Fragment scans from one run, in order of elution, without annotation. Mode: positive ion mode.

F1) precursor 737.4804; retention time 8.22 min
117.073|2,139.013|2,184.071|20,185.080|6,193.981|1,319.236|1,323.024|1,345.151|2,359.256|2,361.276|2,364.158|2,391.245|2,403.281|6,404.276|4,405.295|2,567.260|2,623.421|2,640.426|9,641.433|3,693.440|3,694.504|1,737.480|100

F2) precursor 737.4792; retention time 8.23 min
146.981|2,184.071|18,185.066|1,186.077|2,285.071|1,285.127|2,349.208|2,389.199|1,403.282|4,474.368|2,493.345|2,594.426|3,595.425|1,622.413|2,640.427|6,641.416|1,693.449|4,694.433|1,694.472|1,719.456|2,719.486|2,737.475|100

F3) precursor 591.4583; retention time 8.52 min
121.097|4,161.126|4,262.930|5,286.941|3,293.209|22,294.206|5,295.220|7,321.241|17,321.744|4,322.239|7,338.353|4,362.343|3,497.311|3,573.365|3,591.459|100

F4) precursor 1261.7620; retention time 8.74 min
204.086|11,366.140|100,367.144|12,368.142|6

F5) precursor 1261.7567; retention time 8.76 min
204.085|16,205.093|5,366.139|100,367.143|16

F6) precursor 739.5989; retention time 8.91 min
86.094|6,95.087|7,97.104|7,119.089|7,151.078|6,179.149|5,184.076|61,185.084|8,308.295|5,381.246|6,381.296|100,382.301|35,383.277|6,422.323|5,546.932|7,601.515|24,602.521|8

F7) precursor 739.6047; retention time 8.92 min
123.112|5,175.146|6,177.047|4,184.072|43,185.077|8,202.919|5,242.143|6,265.257|4,306.270|5,381.297|100,382.294|31,385.231|4,440.315|5,601.509|20,602.519|9

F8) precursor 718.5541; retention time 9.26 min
99.079|5,101.098|4,107.090|5,165.085|8,175.128|7,184.073|100,185.078|10,195.136|5,217.190|4,245.151|4,282.269|5,306.277|7,365.239|4,476.293|4,575.493|8,576.504|11

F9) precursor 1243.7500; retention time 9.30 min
178.214|4,186.077|7,204.087|24,314.117|4,366.137|100,367.139|12,528.194|4,657.283|5

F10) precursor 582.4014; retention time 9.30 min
145.102|5,227.118|9,269.105|6,286.130|35,299.138|100,300.140|15

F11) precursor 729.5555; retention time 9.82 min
104.112|6,108.083|5,123.049|5,133.065|6,133.089|5,157.120|4,179.113|6,184.072|100,254.121|5,282.277|13,337.271|18,339.292|12,392.297|7,549.490|5,587.548|6,601.513|6

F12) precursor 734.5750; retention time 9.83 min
184.072|100,185.077|11,252.268|8,264.267|29,265.250|12,272.257|19,282.276|81,283.281|15,300.287|40,301.292|7,314.265|8,318.298|5,536.499|18,537.498|7,554.447|8,554.510|91,555.515|31,556.516|6,572.517|34,573.519|14

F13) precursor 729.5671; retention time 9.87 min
91.037|5,118.087|5,121.101|5,125.001|5,137.130|5,159.086|6,184.073|100,193.157|5,264.269|6,265.242|6,300.293|16,306.282|5,314.276|9,318.263|5,318.321|5,337.275|10,362.275|8,377.310|4,392.209|4,536.506|5,554.516|22,572.531|14

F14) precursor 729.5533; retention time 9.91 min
117.088|11,137.137|7,163.130|6,165.159|6,175.129|10,184.072|100,233.212|7,266.197|6,270.220|5,282.291|7,337.277|6,339.290|12,363.289|6,381.213|6,393.250|5,554.508|8,639.389|5

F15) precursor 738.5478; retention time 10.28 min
117.089|13,151.150|5,174.117|10,175.131|23,176.132|7,184.073|33,185.074|13,186.075|9,199.148|6,215.147|7,233.168|14,281.022|7,291.177|7,331.217|7,371.241|5,447.296|11,525.344|7,564.397|6,594.513|6,599.433|6,679.458|9,738.549|100

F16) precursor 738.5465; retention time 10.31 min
95.085|3,99.080|3,115.075|7,117.092|9,149.041|3,175.133|8,184.072|15,185.070|4,233.171|5,273.242|3,291.207|4,331.044|3,389.262|8,415.033|4,447.312|5,505.330|6,506.208|3,558.470|4,576.509|3,582.449|4,655.041|3,738.551|100

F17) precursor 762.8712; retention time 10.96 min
117.097|6,134.009|6,157.122|10,159.132|6,175.134|6,184.073|100,185.072|7,215.147|6,233.175|13,360.236|6,468.309|5,595.466|13,596.472|11,699.434|5,760.489|5

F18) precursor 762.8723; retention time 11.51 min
115.072|19,176.065|7,177.119|8,184.073|100,208.891|7,233.182|8,273.185|8,313.198|12,325.216|7,371.243|7,389.219|8,391.275|8,429.283|13,447.286|12,449.307|9,496.327|13,505.332|11,563.382|8,619.312|8,679.462|7,737.524|7,760.588|24

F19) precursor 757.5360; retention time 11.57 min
140.904|7,175.029|10,184.072|100,184.990|6,185.076|13,353.050|7,447.293|7,620.557|6,641.515|5,754.562|6,754.615|5

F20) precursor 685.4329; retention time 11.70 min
176.064|2,216.930|1,226.949|2,317.198|1,619.468|1,685.440|100

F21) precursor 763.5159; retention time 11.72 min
100.115|4,101.071|100,102.075|6,117.090|11,184.069|23,185.077|9,186.119|7,206.142|5,215.141|4,233.175|6,409.260|5,467.351|5,564.379|4,639.493|10,647.510|4,679.465|5

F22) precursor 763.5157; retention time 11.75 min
99.090|7,101.072|100,102.061|7,175.138|5,184.073|54,185.077|4,215.142|5,255.159|7,308.891|6,313.211|5,322.188|5,342.717|6,437.295|5,438.291|11,447.286|4,467.316|4,525.347|7,552.319|5,621.385|5,621.426|7,639.492|8,679.482|6

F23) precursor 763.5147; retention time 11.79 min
101.071|100,102.080|5,117.092|12,157.121|5,184.073|33,185.081|5,389.242|6,737.493|5

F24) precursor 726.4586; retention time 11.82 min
685.429|100,686.344|4,686.437|40,687.452|11

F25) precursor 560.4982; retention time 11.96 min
175.015|6,262.251|6,560.495|100

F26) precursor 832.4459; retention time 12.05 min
158.964|7,226.949|100,294.936|27,560.502|20,561.509|5

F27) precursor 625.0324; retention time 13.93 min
477.988|7,540.005|14,558.013|5,622.028|100,623.031|26

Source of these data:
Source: Mus musculus
Instrument: maXis
Study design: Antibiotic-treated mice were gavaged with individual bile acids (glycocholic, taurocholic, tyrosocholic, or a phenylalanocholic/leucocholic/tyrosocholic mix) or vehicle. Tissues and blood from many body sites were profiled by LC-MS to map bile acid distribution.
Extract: methanol-water (7:3)
Background: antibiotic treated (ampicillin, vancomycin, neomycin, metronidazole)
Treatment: gavage of Tyrosocholic acid
Method: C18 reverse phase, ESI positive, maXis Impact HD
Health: healthy
Material: caecum
Study: Antibiotic Mice All Tissue
Keywords: Antibiotics, Bile Acids, Mice tissue
